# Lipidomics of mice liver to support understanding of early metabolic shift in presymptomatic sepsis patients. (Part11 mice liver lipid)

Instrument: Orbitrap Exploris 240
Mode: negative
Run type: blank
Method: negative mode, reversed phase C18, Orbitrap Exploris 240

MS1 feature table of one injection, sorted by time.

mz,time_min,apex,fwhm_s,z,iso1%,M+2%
734.767,21.31,3.8e4,15,-,-,-
520.789,21.31,3.6e4,47,-,-,-
826.755,21.31,2.9e4,22,-,-,-
854.706,21.33,3.3e4,16,-,-,-
612.831,21.33,2.9e4,12,-,-,-
978.709,21.33,2.8e4,18,-,-,-
253.773,21.33,2.8e4,9,-,-,-
900.697,21.34,3.4e4,5,-,-,-
888.728,21.34,2.5e4,5,-,-,-
289.949,21.35,3.3e4,24,-,-,-
639.838,21.35,3.2e4,5,-,-,-
427.858,21.35,3.2e4,4,-,-,-
926.696,21.35,3.1e4,8,-,-,-
562.821,21.35,2.9e4,26,-,-,-
588.819,21.35,2.5e4,3,-,-,-
646.787,21.35,2.4e4,5,-,-,-
752.814,21.36,4.8e4,22,-,-,-
598.794,21.36,4.0e4,13,-,-,-
304.871,21.38,2.6e4,6,-,-,-
832.712,21.39,3.7e4,11,-,-,-
910.659,21.39,3.4e4,7,-,-,-
488.880,21.39,3.1e4,13,-,-,-
848.747,21.39,2.9e4,6,-,-,-
339.915,21.39,2.6e4,11,-,-,-
988.666,21.39,2.5e4,9,-,-,-
555.871,21.40,3.9e4,16,-,-,-
320.886,21.40,2.7e4,13,-,-,-
852.751,21.40,2.7e4,4,-,-,-
680.755,21.41,3.2e4,7,-,-,-
556.868,21.41,3.1e4,22,-,-,-
898.748,21.41,2.7e4,7,-,-,-
956.712,21.45,4.0e4,7,-,-,-
402.916,21.45,4.0e4,8,-,-,-
487.883,21.45,3.5e4,34,-,-,-
780.703,21.45,3.1e4,9,-,-,-
674.800,21.45,2.9e4,24,-,-,-
848.689,21.46,3.9e4,7,-,-,-
214.783,21.46,3.3e4,9,-,-,-
858.713,21.46,3.0e4,11,-,-,-
246.965,21.46,2.9e4,19,-,-,-
232.988,21.46,2.7e4,16,-,-,-
227.493,21.46,2.5e4,7,-,-,-
278.880,21.46,2.5e4,21,-,-,-
210.884,21.47,2.5e4,22,-,-,-
262.930,21.48,3.6e4,28,-,-,-
531.840,21.48,2.6e4,5,-,-,-
972.692,21.49,3.9e4,20,-,-,-
912.660,21.49,3.0e4,11,-,-,-
617.841,21.50,2.6e4,9,-,-,-
324.943,21.50,2.6e4,10,-,-,-
624.792,21.52,3.7e4,12,-,-,-
256.946,21.53,3.0e4,14,-,-,-
464.872,21.54,3.2e4,14,-,-,-
966.674,21.54,3.1e4,8,-,-,-
318.023,21.54,2.9e4,9,-,-,-
692.780,21.55,3.2e4,32,-,-,-
910.720,21.55,2.8e4,8,-,-,-
639.777,21.55,2.7e4,6,-,-,-
790.722,21.56,3.5e4,19,-,-,-
394.832,21.56,3.5e4,17,-,-,-
349.944,21.56,2.9e4,6,-,-,-
571.851,21.57,3.4e4,30,-,-,-
846.734,21.57,3.0e4,9,-,-,-
265.148,21.57,2.7e4,7,-,-,-
718.733,21.58,4.4e4,16,-,-,-
530.806,21.58,4.2e4,27,-,-,-
576.742,21.58,3.0e4,9,-,-,-
658.821,21.58,3.0e4,15,-,-,-
572.847,21.58,2.8e4,11,-,-,-
227.496,21.58,2.8e4,7,-,-,-
587.835,21.61,3.1e4,13,-,-,-
300.004,21.61,2.5e4,13,-,-,-
450.845,21.61,2.5e4,7,-,-,-
755.758,21.62,3.2e4,4,-,-,-
524.790,21.62,3.1e4,9,-,-,-
504.805,21.62,2.7e4,17,-,-,-
708.759,21.63,3.7e4,22,-,-,-
488.879,21.63,2.7e4,9,-,-,-
258.819,21.63,2.5e4,6,-,-,-
858.709,21.64,3.2e4,11,-,-,-
271.921,21.64,3.1e4,7,-,-,-
250.980,21.64,2.9e4,13,-,-,-
540.831,21.64,2.8e4,4,-,-,-
728.753,21.64,2.6e4,7,-,-,-
848.691,21.65,4.2e4,5,-,-,-
687.773,21.65,3.1e4,8,-,-,-
684.766,21.65,2.8e4,16,-,-,-
606.811,21.66,3.8e4,15,-,-,-
888.725,21.66,2.9e4,7,-,-,-
326.187,21.66,2.7e4,24,-,-,-
654.748,21.66,2.4e4,9,-,-,-
466.832,21.66,2.4e4,8,-,-,-
241.946,21.67,2.6e4,5,-,-,-
555.871,21.67,2.6e4,4,-,-,-
280.825,21.67,2.4e4,26,-,-,-
257.768,21.68,3.3e4,22,-,-,-
227.493,21.68,2.7e4,11,-,-,-
433.871,21.68,2.7e4,12,-,-,-
264.874,21.68,2.5e4,10,-,-,-
814.783,21.70,3.1e4,9,-,-,-
222.842,21.71,2.5e4,8,-,-,-
650.790,21.72,3.7e4,14,-,-,-
294.953,21.72,3.3e4,9,-,-,-
978.643,21.72,2.8e4,5,-,-,-
312.172,21.72,2.7e4,19,-,-,-
304.871,21.72,2.5e4,10,-,-,-
279.857,21.73,3.5e4,17,-,-,-
246.965,21.73,2.9e4,11,-,-,-
492.108,21.74,2.6e4,6,-,-,-
617.842,21.74,2.5e4,9,-,-,-
389.891,21.76,2.9e4,17,-,-,-
219.862,21.77,3.0e4,16,-,-,-
580.802,21.77,2.5e4,19,-,-,-
846.735,21.80,3.9e4,5,-,-,-
368.890,21.80,2.9e4,5,-,-,-
988.668,21.80,2.8e4,8,-,-,-
367.846,21.80,2.7e4,14,-,-,-
674.800,21.80,2.6e4,7,-,-,-
658.822,21.81,3.4e4,6,-,-,-
956.653,21.81,2.9e4,5,-,-,-
639.777,21.82,3.0e4,17,-,-,-
382.879,21.82,2.9e4,6,-,-,-
568.824,21.82,2.7e4,11,-,-,-
376.910,21.82,2.5e4,7,-,-,-
910.719,21.83,3.6e4,7,-,-,-
848.689,21.83,2.8e4,5,-,-,-
784.709,21.84,2.8e4,6,-,-,-
824.745,21.85,3.2e4,9,-,-,-
701.807,21.85,2.9e4,4,-,-,-
328.753,21.85,2.8e4,5,-,-,-
826.752,21.85,2.6e4,6,-,-,-
402.916,21.85,2.6e4,4,-,-,-
434.855,21.86,2.5e4,5,-,-,-
687.773,21.87,2.6e4,5,-,-,-
241.946,21.88,4.3e4,7,-,-,-
718.777,21.88,3.7e4,12,-,-,-
752.814,21.88,3.5e4,10,-,-,-
482.809,21.88,2.9e4,4,-,-,-
680.755,21.90,3.3e4,10,-,-,-
